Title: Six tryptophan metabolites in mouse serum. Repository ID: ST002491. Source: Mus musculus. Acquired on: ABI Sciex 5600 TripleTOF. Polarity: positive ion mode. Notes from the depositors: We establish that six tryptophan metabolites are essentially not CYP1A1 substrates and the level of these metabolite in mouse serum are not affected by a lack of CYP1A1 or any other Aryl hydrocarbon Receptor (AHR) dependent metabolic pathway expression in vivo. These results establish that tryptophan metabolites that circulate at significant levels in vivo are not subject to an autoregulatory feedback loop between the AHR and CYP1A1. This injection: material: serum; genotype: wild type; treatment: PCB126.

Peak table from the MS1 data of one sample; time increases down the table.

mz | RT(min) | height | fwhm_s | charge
677.4081 | 6.89 | 3.3e2 | 76 | -
151.0741 | 6.89 | 2.9e2 | 10 | -
345.1887 | 6.89 | 2.7e2 | 26 | -
606.3930 | 6.89 | 2.4e2 | 43 | -
829.5540 | 6.89 | 2.2e2 | 29 | -
229.1030 | 6.89 | 2.0e2 | 12 | -
571.3936 | 6.89 | 2.0e2 | 48 | -
277.1018 | 6.89 | 1.9e2 | 12 | -
261.1325 | 6.89 | 1.5e2 | 24 | -
221.1161 | 6.89 | 1.1e2 | 14 | -
325.2232 | 6.93 | 1.1e3 | 17 | -
342.2498 | 6.93 | 5.8e2 | 14 | -
698.4095 | 6.93 | 3.7e2 | 17 | -
531.3141 | 6.93 | 2.9e2 | 50 | -
114.9703 | 6.93 | 2.8e2 | 86 | -
490.3068 | 6.93 | 2.6e2 | 48 | -
138.9771 | 6.93 | 2.5e2 | 19 | -
518.3034 | 6.93 | 2.4e2 | 19 | -
640.4342 | 6.93 | 2.4e2 | 24 | -
258.8871 | 6.93 | 2.1e2 | 69 | -
183.0634 | 6.93 | 1.9e2 | 26 | -
303.8846 | 6.93 | 1.9e2 | 48 | -
171.9932 | 6.93 | 1.8e2 | 81 | -
184.0588 | 6.93 | 1.6e2 | 83 | -
141.0907 | 6.93 | 1.6e2 | 14 | -
497.3378 | 6.93 | 1.4e2 | 17 | -
591.3698 | 6.97 | 9.2e2 | 12 | 1
186.9559 | 6.97 | 8.3e2 | 17 | -
316.1815 | 6.97 | 6.6e2 | 12 | -
697.4726 | 6.97 | 6.3e2 | 17 | -
310.2294 | 6.97 | 4.4e2 | 12 | -
463.3294 | 6.97 | 4.3e2 | 10 | -
241.8865 | 6.97 | 4.1e2 | 14 | -
357.2257 | 6.97 | 3.8e2 | 12 | -
84.9595 | 6.97 | 3.6e2 | 171 | -
305.1573 | 6.97 | 3.5e2 | 19 | -
758.5315 | 6.97 | 3.4e2 | 29 | -
589.3576 | 6.97 | 3.3e2 | 10 | -
446.2807 | 6.97 | 3.1e2 | 50 | -
735.4485 | 6.97 | 3.0e2 | 17 | -
371.0991 | 6.97 | 3.0e2 | 26 | -
314.1652 | 6.97 | 3.0e2 | 21 | -
409.1770 | 6.97 | 2.9e2 | 14 | -
581.3580 | 6.97 | 2.7e2 | 17 | -
336.1305 | 6.97 | 2.7e2 | 26 | -
331.1781 | 6.97 | 2.5e2 | 21 | -
145.9296 | 6.97 | 2.5e2 | 71 | -
498.3648 | 6.97 | 2.5e2 | 36 | -
142.9651 | 6.97 | 2.1e2 | 17 | -
213.0753 | 6.97 | 2.1e2 | 38 | -
125.0952 | 6.97 | 2.0e2 | 17 | -
481.3346 | 6.97 | 2.0e2 | 31 | -
322.2222 | 6.97 | 1.9e2 | 19 | -
77.9983 | 6.97 | 1.8e2 | 38 | -
275.8893 | 6.97 | 1.8e2 | 57 | -
69.0115 | 6.97 | 1.6e2 | 19 | -
123.9652 | 6.97 | 1.4e2 | 26 | -
297.1328 | 6.97 | 1.3e2 | 26 | -
513.0718 | 7.01 | 5.9e2 | 10 | -
303.1777 | 7.01 | 4.9e2 | 17 | -
267.1212 | 7.01 | 4.4e2 | 10 | -
436.1611 | 7.05 | 1.3e3 | 10 | -
243.1029 | 7.05 | 7.1e2 | 10 | -
419.1342 | 7.05 | 5.5e2 | 10 | -
487.2879 | 7.09 | 1.9e2 | 43 | -
361.1821 | 7.09 | 1.4e2 | 14 | -
149.0233 | 7.09 | 1.1e2 | 14 | -
53.8442 | 7.09 | 8.8e1 | 14 | -
465.2682 | 7.13 | 1.4e3 | 12 | -
460.3125 | 7.13 | 8.0e2 | 10 | -
126.9652 | 7.13 | 3.2e2 | 48 | -
352.2387 | 7.13 | 2.7e2 | 76 | -
177.0898 | 7.13 | 2.4e2 | 10 | -
467.2831 | 7.13 | 1.6e2 | 21 | -
301.1625 | 7.17 | 1.7e3 | 468 | -
374.2247 | 7.17 | 6.4e2 | 12 | -
561.3231 | 7.17 | 5.9e2 | 10 | -
517.2990 | 7.17 | 5.5e2 | 50 | -
715.5189 | 7.17 | 5.5e2 | 43 | -
691.4235 | 7.17 | 4.1e2 | 12 | -
705.4117 | 7.17 | 3.5e2 | 26 | -
236.9392 | 7.17 | 3.1e2 | 247 | -
496.3137 | 7.17 | 3.0e2 | 19 | -
865.5047 | 7.17 | 2.9e2 | 17 | -
324.2369 | 7.17 | 2.7e2 | 10 | -
443.2842 | 7.17 | 2.7e2 | 12 | -
275.1677 | 7.17 | 2.6e2 | 14 | -
158.1538 | 7.17 | 2.5e2 | 69 | -
190.9331 | 7.17 | 2.5e2 | 67 | -
81.9371 | 7.17 | 2.5e2 | 83 | -
461.2710 | 7.17 | 2.1e2 | 14 | -
137.9636 | 7.17 | 2.0e2 | 26 | -
131.9673 | 7.17 | 2.0e2 | 26 | -
357.1523 | 7.17 | 1.4e2 | 17 | -
603.3738 | 7.17 | 1.3e2 | 12 | -
287.1469 | 7.21 | 3.1e2 | 109 | -
809.9769 | 7.21 | 2.4e2 | 19 | -
594.8460 | 7.21 | 1.7e2 | 14 | -
373.1844 | 7.21 | 1.6e2 | 26 | -
270.1372 | 7.21 | 1.4e2 | 14 | -
116.0714 | 7.21 | 1.1e2 | 14 | -
386.2748 | 7.25 | 8.6e2 | 19 | -
369.2489 | 7.25 | 6.5e2 | 17 | -
243.0313 | 7.33 | 1.7e3 | 10 | -
288.0547 | 7.33 | 1.6e3 | 10 | 1
139.0065 | 7.33 | 1.1e3 | 10 | -
281.0553 | 7.33 | 9.5e2 | 12 | -
255.0576 | 7.33 | 7.9e2 | 14 | -
140.0678 | 7.33 | 5.9e2 | 31 | -
53.0150 | 7.33 | 4.5e2 | 128 | -
547.5817 | 7.33 | 2.0e2 | 24 | -
553.1787 | 7.37 | 1.8e3 | 7 | -
505.3348 | 7.37 | 1.1e3 | 162 | -
529.2000 | 7.37 | 9.9e2 | 7 | -
392.2884 | 7.37 | 6.6e2 | 21 | -
700.4900 | 7.37 | 6.1e2 | 36 | -
347.2034 | 7.37 | 5.9e2 | 12 | -
279.1791 | 7.37 | 4.6e2 | 19 | -
629.4369 | 7.37 | 4.3e2 | 17 | -
481.3374 | 7.37 | 4.0e2 | 36 | -
785.5245 | 7.37 | 3.9e2 | 57 | -
268.0856 | 7.37 | 3.7e2 | 12 | -
379.2305 | 7.37 | 3.0e2 | 14 | -
705.9132 | 7.37 | 2.7e2 | 19 | -
735.4477 | 7.37 | 2.6e2 | 14 | -
423.2590 | 7.37 | 2.1e2 | 38 | -
743.5117 | 7.41 | 1.1e3 | 12 | 1
157.0842 | 7.41 | 9.7e2 | 21 | -
509.2933 | 7.41 | 9.5e2 | 12 | -
253.1046 | 7.41 | 8.9e2 | 17 | -
656.4301 | 7.41 | 6.9e2 | 14 | -
504.3356 | 7.41 | 5.6e2 | 12 | -
658.4807 | 7.41 | 4.9e2 | 81 | -
327.1418 | 7.41 | 2.9e2 | 43 | -
311.1467 | 7.45 | 2.1e3 | 10 | -
195.0990 | 7.45 | 1.9e3 | 10 | -
475.1487 | 7.45 | 1.4e3 | 14 | -
477.1458 | 7.45 | 9.0e2 | 12 | -
255.1584 | 7.45 | 6.5e2 | 12 | -
109.1009 | 7.45 | 5.2e2 | 12 | -
295.2123 | 7.45 | 2.7e2 | 10 | -
317.1935 | 7.49 | 1.1e3 | 17 | -
189.0886 | 7.49 | 4.4e2 | 12 | -
872.5202 | 7.49 | 4.2e2 | 24 | -
167.1061 | 7.49 | 3.2e2 | 14 | -
402.2230 | 7.53 | 1.8e3 | 7 | 1
269.1360 | 7.53 | 1.6e3 | 10 | -
237.1103 | 7.53 | 1.2e3 | 12 | -
277.1033 | 7.53 | 8.7e2 | 10 | -
197.1171 | 7.53 | 7.8e2 | 14 | -
101.0597 | 7.53 | 4.3e2 | 7 | -
301.0734 | 7.53 | 3.3e2 | 10 | -
257.1361 | 7.56 | 1.4e3 | 190 | 1
430.3014 | 7.56 | 1.3e3 | 14 | 1
369.1928 | 7.56 | 3.0e2 | 10 | -
927.5476 | 7.56 | 2.9e2 | 21 | -
816.4811 | 7.56 | 2.6e2 | 29 | -
184.0585 | 7.56 | 2.3e2 | 29 | -
413.2722 | 7.60 | 8.7e2 | 17 | 1
741.4655 | 7.60 | 4.5e2 | 7 | -
241.8840 | 7.60 | 2.8e2 | 31 | -
133.9278 | 7.60 | 2.5e2 | 62 | -
139.1113 | 7.64 | 6.6e2 | 17 | -
553.3216 | 7.64 | 6.1e2 | 14 | -
55.0075 | 7.64 | 3.1e2 | 26 | -
678.4202 | 7.64 | 2.6e2 | 17 | -
543.3991 | 7.64 | 2.0e2 | 24 | -
523.3486 | 7.68 | 3.0e2 | 24 | -
561.3256 | 7.68 | 2.3e2 | 43 | -
116.0708 | 7.68 | 1.7e2 | 17 | -
203.0532 | 7.68 | 1.6e2 | 21 | -
130.9661 | 7.72 | 1.9e3 | 176 | -
112.9556 | 7.72 | 1.6e3 | 190 | -
141.9583 | 7.72 | 1.3e3 | 176 | -
626.4151 | 7.72 | 7.1e2 | 12 | -
558.4187 | 7.72 | 6.6e2 | 10 | -
848.5032 | 7.72 | 4.2e2 | 10 | -
672.4484 | 7.72 | 3.5e2 | 50 | -
487.2878 | 7.72 | 3.0e2 | 43 | -
195.9145 | 7.72 | 2.5e2 | 19 | -
360.2097 | 7.72 | 2.4e2 | 14 | -
294.1965 | 7.72 | 2.2e2 | 57 | -
300.1484 | 7.72 | 1.8e2 | 19 | -
171.9925 | 7.72 | 1.7e2 | 31 | -
601.4379 | 7.72 | 1.7e2 | 10 | -
416.9974 | 7.76 | 1.6e3 | 14 | -
195.0991 | 7.76 | 1.1e3 | 10 | -
323.0590 | 7.76 | 1.0e3 | 14 | -
418.0019 | 7.76 | 8.4e2 | 12 | -
386.0554 | 7.76 | 6.5e2 | 12 | -
345.0374 | 7.76 | 3.3e2 | 10 | -
413.2643 | 7.76 | 3.0e2 | 21 | -
184.9848 | 7.76 | 1.6e2 | 36 | -
361.2203 | 7.80 | 1.9e3 | 19 | 1
367.0225 | 7.80 | 1.1e3 | 14 | -
245.1145 | 7.80 | 7.6e2 | 10 | -
361.0060 | 7.80 | 6.8e2 | 14 | -
339.2388 | 7.80 | 5.4e2 | 14 | -
376.9780 | 7.80 | 4.5e2 | 14 | -
223.1322 | 7.80 | 3.1e2 | 19 | -
